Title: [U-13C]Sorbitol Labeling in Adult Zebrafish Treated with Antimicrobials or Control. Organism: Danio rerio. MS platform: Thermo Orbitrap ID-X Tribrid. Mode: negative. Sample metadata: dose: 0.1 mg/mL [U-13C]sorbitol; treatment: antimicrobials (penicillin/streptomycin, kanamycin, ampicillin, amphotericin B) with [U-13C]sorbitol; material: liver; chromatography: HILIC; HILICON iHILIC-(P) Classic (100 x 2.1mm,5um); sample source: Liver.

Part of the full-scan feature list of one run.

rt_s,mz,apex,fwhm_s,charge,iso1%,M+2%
4,138.031,9.3e3,2,-,-,-
5,287.994,1.5e4,2,-,-,-
5,146.047,4.5e3,4,-,-,-
5,123.067,4.1e3,2,-,-,-
5,239.059,3.8e3,2,-,-,-
5,116.934,1.8e4,2,-,-,-
5,167.937,1.1e4,4,-,-,-
5,147.946,7.7e3,8,-,-,-
5,170.950,7.0e3,2,-,-,-
5,219.175,4.4e3,5,-,-,-
5,149.945,4.3e3,3,-,-,-
5,245.984,3.2e3,3,-,-,-
5,147.948,3.2e3,3,-,-,-
6,125.900,5.2e4,4,-,-,-
6,127.897,6.5e3,4,-,-,-
6,139.938,4.5e3,2,-,-,-
6,123.056,4.5e3,4,-,-,-
6,109.041,4.2e3,3,-,-,-
6,109.942,4.1e3,4,-,-,-
6,151.043,3.3e3,3,-,-,-
6,212.980,3.1e3,13,-,-,-
7,248.973,1.3e4,37,-,-,-
7,163.985,3.8e3,11,-,-,-
7,184.938,3.2e3,4,-,-,-
7,176.983,2.9e3,10,-,-,-
7,223.020,5.8e3,13,-,-,-
7,227.203,3.8e3,5,-,-,-
7,362.970,3.2e3,12,-,-,-
8,68.996,6.4e4,4,-,-,-
8,168.989,4.8e3,5,-,-,-
8,96.960,4.3e3,11,-,-,-
9,121.029,8.0e3,41,-,-,-
9,113.989,4.7e3,11,-,-,-
9,111.009,3.0e3,10,-,-,-
10,146.025,1.2e4,23,-,-,-
10,158.939,6.8e3,42,-,-,-
10,168.990,4.5e3,2,-,-,-
10,281.249,3.4e3,13,-,-,-
10,116.929,8.7e4,43,1,4,-
10,212.979,5.0e3,12,-,-,-
